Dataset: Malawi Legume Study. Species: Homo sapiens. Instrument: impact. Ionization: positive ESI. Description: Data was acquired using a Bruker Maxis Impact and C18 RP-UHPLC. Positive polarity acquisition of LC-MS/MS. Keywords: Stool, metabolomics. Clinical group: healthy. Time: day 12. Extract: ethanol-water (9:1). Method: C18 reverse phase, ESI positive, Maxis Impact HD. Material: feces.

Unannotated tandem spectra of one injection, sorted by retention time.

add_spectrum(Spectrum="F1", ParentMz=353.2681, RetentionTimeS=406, peaks=[(353.2654,100.0),(99.0645,22.5),(331.3015,17.6),(245.2191,14.2),(208.9150,13.9),(230.8186,12.7),(113.0619,12.4),(118.0991,12.4),(233.9589,12.0),(332.3072,12.0),(351.2305,12.0),(215.0656,10.9),(269.0010,10.1),(290.8891,10.1),(134.9807,9.4),(303.1747,9.0),(132.9690,8.6),(151.0989,8.6)])

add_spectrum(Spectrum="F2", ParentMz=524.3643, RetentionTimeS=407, peaks=[(184.0737,100.0),(341.3080,25.5),(98.9838,12.6),(160.1243,11.3),(106.0469,10.4),(352.2960,10.1),(173.0219,9.1),(306.1996,8.2),(216.9853,7.6),(506.3242,7.6),(306.2655,7.2),(255.1321,6.9),(339.1552,6.9),(411.1816,6.9),(149.0258,6.6),(421.3001,6.6),(509.4102,6.6),(521.1481,6.6)])

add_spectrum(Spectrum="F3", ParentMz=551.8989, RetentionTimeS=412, peaks=[(104.1101,100.0),(215.1534,59.6),(535.3522,53.9),(117.0900,48.1),(290.6791,48.1),(325.2108,46.1),(369.3490,46.1),(549.2995,46.1),(140.9981,44.2),(184.0621,44.2),(85.8677,42.3),(157.1240,42.3),(244.1637,42.3),(203.1072,40.4),(314.2812,40.4),(531.3845,40.4),(394.2726,38.5),(482.2520,38.5)])

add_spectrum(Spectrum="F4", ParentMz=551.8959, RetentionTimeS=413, peaks=[(117.0909,100.0),(344.9132,68.6),(543.3876,67.2),(369.3340,54.3),(490.2554,47.1),(104.1085,45.7),(549.2983,45.7),(182.0196,42.9),(137.1304,38.6),(184.0768,35.7),(189.1711,34.3),(285.1738,34.3),(276.1766,32.9),(393.2673,32.9),(532.3216,32.9),(451.2159,31.4),(216.9676,30.0),(318.9305,30.0)])

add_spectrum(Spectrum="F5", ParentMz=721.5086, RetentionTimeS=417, peaks=[(721.5065,100.0),(400.1407,10.3),(211.1252,8.8),(341.3073,8.8),(248.9481,8.5),(282.2933,8.1),(133.0879,7.8),(227.1239,7.2),(264.2098,7.2),(379.2477,7.2),(550.2100,7.2),(311.3038,6.9),(128.9516,6.6),(239.2417,6.6),(365.1407,6.6),(577.4452,6.6),(719.1895,6.3),(256.9839,6.0)])

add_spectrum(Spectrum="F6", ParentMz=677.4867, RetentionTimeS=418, peaks=[(677.4823,100.0),(212.9531,8.7),(125.0022,7.9),(151.1141,6.5),(461.3433,6.1),(508.7734,5.9),(319.2246,5.7),(536.5398,5.7),(626.9462,5.7),(402.9427,5.5),(309.3063,5.2),(675.2432,5.2),(344.1846,4.8),(616.5046,4.8),(675.8757,4.8),(200.9169,4.6),(204.0827,4.6),(466.9679,4.6)])

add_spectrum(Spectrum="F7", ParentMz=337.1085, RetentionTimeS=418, peaks=[(337.1062,100.0),(121.0689,5.1),(277.0814,4.9),(321.2964,4.0),(111.1197,3.5),(335.2067,3.5),(81.0686,3.4),(170.1462,3.0),(296.3015,3.0),(329.2015,2.7),(142.1218,2.4),(335.2549,2.4),(228.9753,2.2),(318.1477,2.2),(226.2180,2.1),(295.1018,2.1),(296.3264,2.1),(247.8852,2.0)])

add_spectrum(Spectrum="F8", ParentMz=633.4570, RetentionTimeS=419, peaks=[(633.4549,100.0),(121.1030,13.8),(421.2629,7.4),(140.0724,7.1),(298.0382,6.9),(447.2839,6.7),(590.2873,6.7),(196.8751,6.5),(215.0607,6.2),(631.2233,6.2),(198.0346,6.0),(309.2110,6.0),(559.0786,5.8),(441.2459,5.5),(219.0888,5.1),(239.1342,5.1),(593.0099,5.1),(271.1513,4.6)])

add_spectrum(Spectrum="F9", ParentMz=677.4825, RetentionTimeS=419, peaks=[(677.4833,100.0),(184.0755,7.3),(124.9956,6.1),(359.1769,5.7),(353.1964,5.3),(396.3671,4.7),(565.8611,4.5),(277.1468,4.3),(630.8090,4.3),(213.0982,4.1),(339.3282,4.1),(411.1584,4.1),(528.1046,4.1),(633.3726,4.1),(674.6688,4.1),(675.2021,4.1),(267.9314,3.9),(380.2787,3.9)])

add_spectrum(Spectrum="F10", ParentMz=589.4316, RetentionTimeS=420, peaks=[(589.4321,100.0),(310.3200,6.1),(587.4677,5.5),(191.0128,5.3),(528.9583,5.2),(106.0919,5.0),(569.5243,5.0),(334.9846,4.8),(412.1114,4.8),(409.3544,4.4),(314.2782,4.1),(337.1072,4.1),(461.9164,4.1),(538.2070,4.1),(427.3512,3.9),(82.9434,3.7),(485.1949,3.7),(235.1015,3.5)])

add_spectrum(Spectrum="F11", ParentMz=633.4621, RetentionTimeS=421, peaks=[(633.4611,100.0),(262.9992,9.4),(419.2673,7.5),(515.3148,7.5),(334.0347,7.2),(615.0560,7.2),(366.0316,6.7),(443.2855,6.4),(595.2663,6.4),(605.1136,6.4),(618.2919,6.4),(195.0710,6.1),(353.2725,5.9),(546.3601,5.6),(583.2531,5.6),(459.2296,5.3),(242.9381,5.1),(274.0880,4.5)])

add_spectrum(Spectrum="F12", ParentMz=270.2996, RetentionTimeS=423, peaks=[(254.2542,100.0),(85.0986,73.4),(80.9443,56.3),(99.0717,45.3),(249.9506,43.8),(228.2316,42.2),(253.0791,40.6),(210.2212,39.1),(212.0399,39.1),(253.1855,39.1),(184.1049,34.4),(149.0159,32.8),(187.1478,32.8),(177.0915,29.7)])

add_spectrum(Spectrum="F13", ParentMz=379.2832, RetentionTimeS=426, peaks=[(379.2843,100.0),(343.2031,10.7),(264.0863,9.8),(358.8745,9.2),(109.0901,8.3),(322.2121,7.7),(366.8774,7.7),(84.0809,7.1),(169.0329,6.8),(184.0455,6.8),(151.0946,6.4)])

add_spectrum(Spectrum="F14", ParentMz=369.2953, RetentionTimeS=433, peaks=[(369.3003,100.0),(325.2074,7.5),(264.2728,5.7),(86.0567,5.1),(193.1938,5.1),(97.0630,4.5),(98.8582,4.5),(247.1682,4.5),(311.3170,4.5),(339.0314,4.5),(352.1629,4.5),(109.0997,4.3),(367.3675,4.3),(221.1268,4.0),(269.0954,4.0),(315.2655,3.6),(326.0356,3.6),(324.3067,3.4)])

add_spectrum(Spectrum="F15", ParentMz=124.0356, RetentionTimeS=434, peaks=[(102.9591,100.0),(107.0595,100.0),(117.9595,94.9),(79.0536,90.0)])

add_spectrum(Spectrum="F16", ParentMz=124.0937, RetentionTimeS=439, peaks=[(124.0871,100.0),(123.0915,17.8),(124.0404,7.0),(124.0670,3.8),(123.9648,2.5)])

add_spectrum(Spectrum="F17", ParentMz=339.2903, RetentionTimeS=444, peaks=[(337.1055,100.0),(339.2858,51.6),(81.0680,9.1),(337.1650,8.8),(337.2697,6.9),(123.1147,5.6),(225.2317,5.2),(278.9045,5.1),(214.1073,4.9),(236.1852,4.8),(163.0724,4.6),(125.1322,4.5),(140.1187,4.5),(296.8152,4.2),(137.1151,4.0),(99.1159,3.4),(337.0411,3.4),(83.0842,3.2)])

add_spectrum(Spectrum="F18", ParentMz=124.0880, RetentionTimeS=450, peaks=[(124.0878,100.0),(107.0589,4.1),(116.9657,2.4)])

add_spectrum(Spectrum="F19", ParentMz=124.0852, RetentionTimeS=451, peaks=[(124.0866,100.0),(83.0599,3.3)])

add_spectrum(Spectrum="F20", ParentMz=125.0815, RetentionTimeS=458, peaks=[(125.0849,100.0),(83.0593,16.0)])

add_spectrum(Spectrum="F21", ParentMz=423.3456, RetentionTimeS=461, peaks=[(423.3493,100.0),(284.9968,7.9),(388.0268,7.9),(229.1986,7.7),(374.3213,7.2),(99.1203,6.9),(380.1444,6.7),(93.0205,6.2),(190.0183,5.7),(184.0767,5.5),(316.9967,5.5),(158.9652,5.2),(199.1481,5.2),(366.9776,5.2),(286.8313,5.0),(349.1016,5.0),(421.3419,5.0),(381.3130,4.7)])

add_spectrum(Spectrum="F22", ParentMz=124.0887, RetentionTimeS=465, peaks=[(124.0865,100.0),(84.0480,3.8),(82.0669,3.6)])

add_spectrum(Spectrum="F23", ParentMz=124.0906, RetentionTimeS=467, peaks=[(124.0868,100.0),(83.0602,3.9)])

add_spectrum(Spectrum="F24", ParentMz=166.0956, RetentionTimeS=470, peaks=[(166.0981,100.0),(124.0864,50.8),(120.0750,12.8),(125.0703,11.5),(147.0906,9.4),(125.0903,4.3)])

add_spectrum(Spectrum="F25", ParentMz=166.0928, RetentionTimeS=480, peaks=[(124.0881,100.0),(126.0660,11.2),(148.0899,8.7),(120.9780,7.6),(101.0319,5.8)])

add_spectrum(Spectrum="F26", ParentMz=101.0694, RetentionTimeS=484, peaks=[(101.0704,100.0),(101.1184,10.8),(100.1838,8.7),(100.1116,4.4)])

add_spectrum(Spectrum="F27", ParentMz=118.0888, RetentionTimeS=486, peaks=[(118.0864,100.0),(94.9439,8.1),(76.9317,7.8)])

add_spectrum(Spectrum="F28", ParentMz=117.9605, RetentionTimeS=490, peaks=[(94.9430,100.0),(100.1127,65.4)])

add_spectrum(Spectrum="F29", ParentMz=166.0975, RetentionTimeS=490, peaks=[(166.0966,100.0),(124.0849,57.4),(125.0876,18.0),(125.1506,4.6),(126.0670,4.1),(160.9888,3.9),(148.0898,3.7)])

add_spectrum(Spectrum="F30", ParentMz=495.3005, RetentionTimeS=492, peaks=[(495.2991,100.0),(184.8898,9.3),(184.0703,8.9),(493.5545,8.9),(162.9064,7.9),(175.1404,7.1),(268.9750,6.3),(104.1041,5.2),(235.2134,5.2),(370.7968,5.2),(224.8837,4.6),(244.8419,4.6),(284.8044,4.6),(358.8146,4.4),(378.8321,4.4),(446.7140,4.4),(158.9638,4.2),(324.9043,4.2)])

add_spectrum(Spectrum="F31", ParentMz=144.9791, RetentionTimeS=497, peaks=[(121.9655,100.0),(144.9801,20.1),(131.9621,19.4),(123.9651,7.0),(104.0484,6.1),(98.0937,4.4),(117.9610,4.4)])

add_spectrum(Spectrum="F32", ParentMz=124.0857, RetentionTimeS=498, peaks=[(124.0866,100.0),(115.9633,1.4),(116.9686,0.8)])

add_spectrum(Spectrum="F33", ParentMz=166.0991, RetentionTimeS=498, peaks=[(166.0994,100.0),(124.0870,88.0),(148.0861,20.5),(125.0849,14.6),(84.0426,13.3),(120.0814,13.0),(124.0537,10.7),(143.9957,9.7),(120.9701,8.8),(137.0662,8.4),(107.0575,8.1),(137.0250,5.2)])

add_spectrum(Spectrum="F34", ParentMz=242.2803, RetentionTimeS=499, peaks=[(242.2825,100.0),(184.8882,12.5),(220.8784,8.2),(99.1158,6.1),(177.1061,5.4)])

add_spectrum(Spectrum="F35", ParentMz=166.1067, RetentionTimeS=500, peaks=[(124.0885,100.0),(125.0831,29.0),(148.0842,15.9),(151.0126,11.5),(138.0878,10.6),(123.0962,8.4),(81.0407,7.5),(120.0819,7.2)])

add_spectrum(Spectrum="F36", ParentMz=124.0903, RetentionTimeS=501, peaks=[(124.0866,100.0),(115.9663,1.8),(97.0753,1.2)])

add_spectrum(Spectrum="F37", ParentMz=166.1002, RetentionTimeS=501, peaks=[(124.0861,100.0),(166.0983,73.0),(84.0411,8.1),(109.0382,7.8),(148.0855,7.6),(126.0731,7.0),(149.0644,7.0),(107.0574,6.5),(150.0659,6.5),(125.0689,5.1)])

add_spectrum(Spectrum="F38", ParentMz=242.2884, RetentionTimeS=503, peaks=[(242.2846,100.0),(123.0620,6.6),(214.1118,6.2),(207.1095,4.1)])

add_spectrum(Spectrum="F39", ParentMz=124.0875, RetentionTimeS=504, peaks=[(124.0873,100.0),(83.0590,2.4)])

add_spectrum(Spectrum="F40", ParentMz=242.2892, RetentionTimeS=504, peaks=[(86.1035,100.0),(114.9734,81.3),(85.0975,75.0),(167.0322,65.6),(226.1678,53.2),(161.1058,50.0)])

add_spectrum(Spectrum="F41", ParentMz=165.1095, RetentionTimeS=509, peaks=[(124.0891,100.0),(165.1122,78.7),(148.0845,39.6),(120.0811,28.1),(108.0428,23.8),(124.0504,19.5),(83.0090,15.9),(107.0605,12.2),(126.0679,11.6)])

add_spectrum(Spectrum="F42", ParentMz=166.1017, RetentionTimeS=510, peaks=[(124.0869,100.0),(120.0807,16.3),(137.9711,8.3),(115.9690,7.9),(107.0596,6.6),(125.0813,6.0),(80.9473,5.4),(82.0236,4.7),(84.0431,4.1),(149.0802,4.1)])

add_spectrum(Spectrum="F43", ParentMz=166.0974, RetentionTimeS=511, peaks=[(166.0960,100.0),(124.0873,95.6),(125.0836,13.0),(125.0655,9.6),(120.0809,5.4),(104.9917,4.8),(148.0833,4.8),(84.0434,4.6),(131.0491,4.0)])

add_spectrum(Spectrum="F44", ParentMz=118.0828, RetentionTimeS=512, peaks=[(118.0862,100.0),(76.9302,11.9),(101.1180,5.7),(115.9641,4.8),(74.9378,4.5)])

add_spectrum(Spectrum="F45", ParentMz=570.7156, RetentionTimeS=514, peaks=[(570.7180,100.0),(568.5667,25.0),(175.1405,24.6),(99.0840,21.0),(353.8104,17.4),(458.8275,15.6),(81.0333,14.7),(237.2470,14.7),(284.2863,14.7),(568.8814,13.4),(325.2249,12.9),(176.1349,12.1),(244.1632,11.2),(278.9792,11.2),(282.2817,11.2),(354.7942,11.2),(425.7224,11.2),(211.0802,10.7)])

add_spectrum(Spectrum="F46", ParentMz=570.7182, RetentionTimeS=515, peaks=[(570.7154,100.0),(175.1377,10.5),(568.5570,9.4),(117.0950,8.9),(482.8080,8.1),(546.6567,8.1),(186.1201,7.8),(158.9595,7.5),(248.0006,7.5),(354.9304,7.5),(561.5414,7.5),(99.0800,7.0),(169.0311,7.0),(286.2477,7.0),(313.2722,7.0),(568.0620,7.0),(99.0413,6.7),(178.9247,6.7)])

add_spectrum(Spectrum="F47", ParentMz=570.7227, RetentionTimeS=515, peaks=[(570.7179,100.0),(568.5626,16.4),(81.0308,10.6),(261.1692,7.1),(135.0984,6.3),(284.8188,6.3),(336.9252,6.2),(384.7528,5.7),(506.7112,5.2),(244.1628,4.9),(455.8690,4.8),(536.9025,4.8),(562.4288,4.8),(77.0623,4.6),(503.3211,4.6),(325.2250,4.5),(354.8075,4.5),(429.2135,4.5)])

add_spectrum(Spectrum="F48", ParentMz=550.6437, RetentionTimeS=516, peaks=[(298.3505,100.0),(117.0921,34.8),(175.1355,26.6),(82.9468,15.9),(191.2343,15.5),(296.3232,15.0),(169.0495,14.2),(400.8613,13.3),(308.1432,12.4),(132.9844,12.0),(311.1441,12.0),(548.6282,12.0),(87.0415,11.2),(191.0338,11.2),(137.0867,10.7),(358.9646,10.7),(166.1304,10.3),(184.8597,10.3)])

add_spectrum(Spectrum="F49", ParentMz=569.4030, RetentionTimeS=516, peaks=[(117.0925,100.0),(215.1462,100.0),(233.1764,39.8),(517.9127,38.8),(229.1526,37.9),(550.9598,36.9),(567.4262,36.9),(244.1707,35.9),(294.8856,35.9),(111.8461,35.0),(569.4042,34.0),(458.3069,33.0),(351.9636,32.0),(186.1151,31.1),(299.3110,31.1),(527.0289,31.1),(175.1353,30.1),(123.0351,29.1)])

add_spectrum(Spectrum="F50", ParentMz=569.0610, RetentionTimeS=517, peaks=[(344.8972,100.0),(117.0903,95.2),(186.1247,76.2),(310.3124,71.4),(157.1318,58.7),(219.1291,58.7),(534.2720,57.1),(567.1312,57.1),(233.1709,55.6),(247.8242,55.6),(99.0777,54.0),(186.1093,52.4),(565.3918,52.4),(87.0386,50.8),(424.7441,49.2),(547.3483,49.2),(248.1616,47.6),(447.3118,47.6)])

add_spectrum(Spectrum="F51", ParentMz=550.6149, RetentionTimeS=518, peaks=[(298.3472,100.0),(190.9024,50.4),(233.1729,36.3),(117.0887,34.8),(308.9079,33.3),(298.3226,30.4),(296.2625,24.4),(418.3661,24.4),(140.0660,23.7),(184.8805,20.7),(135.8506,19.3),(145.0118,19.3),(157.1209,19.3),(536.5222,19.3),(90.9700,18.5),(251.1682,18.5),(282.2387,18.5),(200.0517,17.8)])

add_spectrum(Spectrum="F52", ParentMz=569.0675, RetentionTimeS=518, peaks=[(184.8886,100.0),(371.2269,75.0),(282.2751,67.2),(117.0910,59.4),(175.1352,57.8),(294.8929,56.3),(438.8011,56.3),(566.5749,56.3),(175.0787,51.6),(227.9278,51.6),(310.2999,51.6),(566.4966,51.6),(87.0469,50.0),(159.9006,50.0),(473.7535,48.4),(101.0696,46.9),(186.1261,46.9),(273.2010,46.9)])

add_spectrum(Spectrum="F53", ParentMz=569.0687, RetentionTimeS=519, peaks=[(117.0919,100.0),(273.2153,31.2),(565.5541,30.6),(310.3202,30.0),(186.1237,28.1),(175.1261,27.5),(313.2066,27.5),(567.0560,27.5),(101.0960,26.2),(566.5659,26.2),(536.6853,25.6),(352.8000,23.8),(247.7811,21.3),(292.1978,19.4),(305.8768,19.4)])

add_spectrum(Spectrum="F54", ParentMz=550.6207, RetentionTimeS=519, peaks=[(550.6282,100.0),(298.3482,7.4),(117.0855,4.7),(184.8878,3.4),(384.7431,2.9),(166.0596,2.8),(185.8857,2.8),(484.6865,2.7),(547.3079,2.7),(108.9817,2.5),(300.0843,2.5),(385.7591,2.5),(511.0796,2.4),(181.0867,2.3),(204.1547,2.3),(330.9693,2.3),(123.1184,2.2),(152.0038,2.2)])

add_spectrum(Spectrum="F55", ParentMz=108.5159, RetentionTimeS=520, peaks=[(91.5466,100.0)])

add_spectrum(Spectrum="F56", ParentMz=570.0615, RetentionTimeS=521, peaks=[(117.0932,100.0),(186.1236,85.5),(81.0310,35.3),(175.1328,28.3),(273.1866,28.3),(302.2003,26.6),(215.1457,26.0),(352.8046,24.3),(467.3187,23.7),(522.1529,23.7),(568.5609,22.5),(284.3094,21.4),(528.3506,21.4),(342.7654,20.8),(554.1432,20.8),(200.1214,20.2),(244.1631,20.2),(267.0369,20.2)])

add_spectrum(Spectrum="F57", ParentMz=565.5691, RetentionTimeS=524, peaks=[(282.2796,100.0),(310.3109,77.2),(565.5726,55.2),(311.3141,36.9),(283.2843,23.8),(327.3347,14.7),(184.8892,12.1),(299.3105,11.5),(281.2919,9.4),(563.3694,9.4),(226.9453,6.6),(525.8617,6.6),(301.3127,6.2),(135.0865,5.9),(107.0440,5.7),(186.1185,5.7),(226.8751,5.7),(148.9308,5.3)])

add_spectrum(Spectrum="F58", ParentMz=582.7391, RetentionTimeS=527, peaks=[(186.1222,100.0),(215.1425,92.9),(81.0315,89.7),(175.1316,84.0),(244.1643,82.0),(299.1426,48.7),(117.0932,42.9),(184.8876,42.3),(291.2165,41.7),(233.1829,28.8),(273.1896,26.9),(135.0055,25.6),(162.9982,25.0),(206.0923,24.4),(248.9807,24.4),(418.8002,23.7),(369.7882,23.1),(487.3275,22.4)])

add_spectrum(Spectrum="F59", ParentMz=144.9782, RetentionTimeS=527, peaks=[(121.9658,100.0),(131.9610,13.8),(123.9638,7.3),(85.0399,5.2),(122.9691,4.6)])

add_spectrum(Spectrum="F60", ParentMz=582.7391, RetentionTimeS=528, peaks=[(175.1367,100.0),(186.1229,100.0),(117.0897,96.5),(81.0305,70.5),(579.6645,60.9),(157.1251,51.3),(496.3250,49.6),(371.2400,48.7),(135.1025,46.9),(247.8267,46.1),(248.8629,45.2),(190.9070,42.6),(195.9724,42.6),(380.2495,40.0),(233.1715,39.1),(107.9615,38.3),(108.0884,36.5),(313.1965,36.5)])

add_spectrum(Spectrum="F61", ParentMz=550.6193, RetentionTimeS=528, peaks=[(298.3472,100.0),(190.9048,25.3),(299.3585,20.9),(284.8099,19.7),(424.7397,15.7),(227.0752,14.0),(139.0014,13.7),(385.0913,12.9),(234.9151,12.4),(344.7691,11.6),(384.7426,11.6),(255.1580,11.2),(492.0612,10.8),(547.8605,10.8),(165.0845,10.4),(357.9331,10.4),(548.6726,10.4),(231.0581,9.6)])

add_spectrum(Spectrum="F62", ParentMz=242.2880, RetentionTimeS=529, peaks=[(107.9678,100.0),(184.8839,95.1),(226.1768,53.7),(116.9697,43.9)])

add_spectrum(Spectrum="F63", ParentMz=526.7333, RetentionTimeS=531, peaks=[(190.9041,100.0),(523.6022,25.8),(524.8214,19.5),(188.1126,16.2),(344.7695,16.2),(184.8759,14.6),(226.9473,14.6),(342.7683,12.6),(327.1911,12.2),(252.8837,11.6),(185.8861,11.3),(123.0820,10.3),(208.9173,9.9),(324.7935,9.6),(90.9765,8.6),(352.8033,8.6),(168.0375,8.3),(240.2732,8.3)])

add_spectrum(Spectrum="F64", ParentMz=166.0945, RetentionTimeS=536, peaks=[(166.0971,100.0),(124.0861,64.4),(125.0855,16.1),(125.1102,8.1),(150.0656,5.9),(123.0898,5.7),(83.0586,4.7),(117.0599,4.5),(107.0424,4.3),(107.0624,4.1),(148.0837,4.1),(85.9386,3.9),(125.0601,3.8)])

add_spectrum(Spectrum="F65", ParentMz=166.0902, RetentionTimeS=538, peaks=[(124.0859,100.0),(84.0434,10.8),(148.0869,10.8),(125.0829,10.3),(149.0723,10.3),(149.0879,9.8),(107.0588,8.7),(160.9873,8.7),(107.0353,6.7),(83.8876,5.7),(151.0115,4.1)])

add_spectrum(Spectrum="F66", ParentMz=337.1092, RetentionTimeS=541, peaks=[(337.1046,100.0),(240.2577,5.1),(169.0267,4.7),(279.1928,4.4),(80.9486,3.9),(151.0518,3.9),(198.9958,3.6),(169.0152,3.5),(197.0772,3.2),(252.1114,3.2),(231.1071,2.9),(221.0926,2.6)])

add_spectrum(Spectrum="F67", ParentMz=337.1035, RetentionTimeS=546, peaks=[(337.1036,100.0),(169.0327,13.2),(96.1048,3.0),(213.1196,3.0),(236.1330,3.0),(152.0084,2.9),(335.3605,2.6),(335.1385,2.1),(335.2353,2.1),(184.8846,1.9),(137.0544,1.8),(82.9447,1.7),(271.0084,1.5)])

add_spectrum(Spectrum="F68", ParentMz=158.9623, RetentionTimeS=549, peaks=[(90.9770,100.0),(117.9617,9.4),(130.0663,8.1),(79.0538,7.4),(158.9615,7.1)])

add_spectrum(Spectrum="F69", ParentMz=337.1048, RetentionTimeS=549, peaks=[(337.1046,100.0),(169.0384,10.3),(268.2273,5.2),(120.0601,5.1),(270.1203,4.6),(80.9333,4.4),(335.1806,4.4),(335.2432,4.4),(135.1143,4.0),(298.3211,4.0),(209.0805,3.9),(230.8929,3.9),(136.0032,3.5),(207.0697,3.5),(335.2709,3.5),(179.0910,3.4),(97.0272,3.2),(296.1535,3.2)])

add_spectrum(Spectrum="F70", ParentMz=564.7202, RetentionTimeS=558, peaks=[(226.9520,100.0),(561.3149,42.7),(564.7181,41.7),(310.3107,40.7),(158.9656,36.0),(90.9756,34.7),(284.8162,20.2),(342.7769,17.5),(184.8954,12.8),(245.1685,12.1),(235.1623,11.8),(562.3913,11.8),(159.0413,10.1),(191.0169,10.1),(255.1253,10.1),(226.1555,9.8),(169.0370,9.4),(242.1588,9.4)])

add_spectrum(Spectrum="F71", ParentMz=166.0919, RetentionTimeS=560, peaks=[(124.0865,100.0),(125.0692,15.1),(120.0762,11.1),(125.0903,7.2),(124.0025,5.5),(109.0745,4.9),(123.0895,4.9),(84.0465,4.6),(149.0800,4.6),(83.0559,4.0),(124.0528,4.0),(148.0915,3.3),(148.0746,3.0)])

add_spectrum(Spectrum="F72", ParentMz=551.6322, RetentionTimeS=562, peaks=[(551.6317,100.0),(298.3486,30.7),(216.9223,10.6),(90.9759,4.0),(223.0926,3.8),(386.9319,3.7),(516.7943,3.7),(538.0816,3.1),(338.9590,3.0),(295.2941,2.9),(382.1889,2.9),(540.1915,2.9),(87.9756,2.8),(200.1177,2.8),(242.0655,2.8),(298.1608,2.8),(350.7639,2.8),(468.9342,2.8)])

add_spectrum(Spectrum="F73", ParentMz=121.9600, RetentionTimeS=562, peaks=[(95.0882,100.0)])

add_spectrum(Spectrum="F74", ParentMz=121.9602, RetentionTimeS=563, peaks=[(119.0119,100.0)])
